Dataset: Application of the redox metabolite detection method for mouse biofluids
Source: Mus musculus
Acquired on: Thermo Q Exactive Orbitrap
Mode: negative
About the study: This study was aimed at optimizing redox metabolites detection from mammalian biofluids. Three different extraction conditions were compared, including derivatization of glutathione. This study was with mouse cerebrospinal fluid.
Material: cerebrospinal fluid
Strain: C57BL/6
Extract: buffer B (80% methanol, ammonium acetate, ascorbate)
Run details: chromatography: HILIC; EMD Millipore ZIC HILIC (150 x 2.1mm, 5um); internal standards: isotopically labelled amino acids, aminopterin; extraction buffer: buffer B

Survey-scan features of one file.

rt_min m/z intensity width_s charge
10.55 158.010 5.2e4 18 -
10.55 406.903 5.2e4 20 1
10.55 280.978 5.2e4 23 -
10.55 376.998 5.1e4 14 -
10.55 260.960 4.4e4 14 -
10.55 140.012 4.3e4 18 -
10.55 228.013 4.2e4 10 -
10.55 232.962 3.4e4 20 -
10.55 116.080 2.9e4 93 -
10.55 131.072 2.9e4 11 -
10.55 195.987 2.8e4 13 -
10.55 398.967 2.4e4 12 -
10.55 196.011 2.3e4 63 -
10.55 396.115 2.2e4 16 -
10.55 172.971 2.2e4 24 -
10.55 366.926 1.9e4 17 -
10.55 308.063 1.9e4 22 -
10.55 133.066 1.9e4 35 -
10.59 130.015 9.2e4 18 -
10.59 372.057 4.6e4 17 1
10.59 170.994 3.7e4 15 -
10.59 185.021 3.6e4 22 -
10.59 170.997 3.2e4 13 -
10.59 163.025 2.8e4 42 -
10.59 279.982 1.9e4 18 -
10.61 257.982 6.8e4 6 -
10.61 426.938 5.3e4 4 -
10.61 416.948 2.7e4 7 -
10.61 364.991 1.9e4 9 -
10.61 259.985 1.9e4 3 -
10.62 198.005 1.1e5 51 1
10.62 244.046 6.5e4 9 -
10.62 272.041 3.5e4 12 -
10.62 172.025 2.7e4 35 -
10.62 235.954 2.7e4 21 -
10.62 249.171 1.9e4 23 -
10.66 168.976 9.9e4 15 -
10.66 333.060 6.6e4 11 -
10.66 127.004 4.1e4 42 -
10.66 291.036 3.2e4 42 -
10.66 236.988 2.6e4 10 -
10.66 290.052 2.2e4 10 -
10.66 117.056 2.0e4 72 -
10.66 134.961 1.9e4 11 -
10.66 245.030 1.9e4 13 -
10.70 93.019 3.2e4 9 -
10.70 390.952 2.3e4 11 -
10.70 238.966 2.1e4 5 -
10.70 267.015 2.0e4 25 -
10.73 221.182 2.5e4 12 -
10.73 126.020 2.4e4 35 -
10.73 127.040 2.3e4 77 -
10.73 94.978 2.0e4 9 -
10.73 428.978 2.0e4 14 -
10.77 135.024 9.1e4 18 -
10.77 146.994 6.4e4 15 -
10.77 428.991 5.6e4 16 1
10.77 321.047 3.8e4 12 -
10.77 450.973 3.7e4 13 -
10.77 363.002 3.3e4 10 -
10.77 174.947 3.1e4 35 -
10.77 247.046 2.6e4 13 -
10.77 326.995 2.4e4 7 -
10.77 343.031 2.3e4 18 -
10.77 283.030 2.3e4 20 -
10.77 358.956 1.9e4 24 -
10.79 279.053 1.6e5 4 -
10.81 290.971 6.7e4 40 -
10.81 407.008 6.7e4 19 1
10.81 321.027 5.2e4 13 -
10.81 250.979 4.4e4 28 -
10.81 201.038 3.7e4 18 -
10.81 200.986 2.5e4 9 -
10.81 136.975 2.5e4 67 -
10.81 387.970 2.4e4 20 -
10.81 426.983 2.3e4 9 -
10.81 466.944 2.2e4 19 -
10.81 502.965 2.1e4 34 -
10.81 141.056 2.1e4 9 -
10.81 165.997 2.0e4 33 -
10.84 206.989 1.1e5 39 -
10.84 161.046 7.4e4 28 -
10.84 350.042 7.2e4 15 -
10.84 244.962 4.3e4 25 -
10.84 689.007 3.2e4 13 -
10.84 352.042 2.7e4 14 -
10.84 173.082 2.1e4 9 -
10.84 732.971 2.0e4 9 -
10.86 379.033 1.9e4 10 -
10.88 474.964 9.6e4 14 1
10.88 388.966 9.4e4 21 1
10.88 88.988 9.3e4 20 -
10.88 228.984 8.2e4 20 -
10.88 223.029 7.8e4 55 -
10.88 458.988 6.4e4 14 1
10.88 437.006 5.4e4 10 1
10.88 309.992 5.3e4 20 -
10.88 602.988 5.1e4 7 1
10.88 268.977 5.1e4 38 -
10.88 726.956 3.6e4 11 -
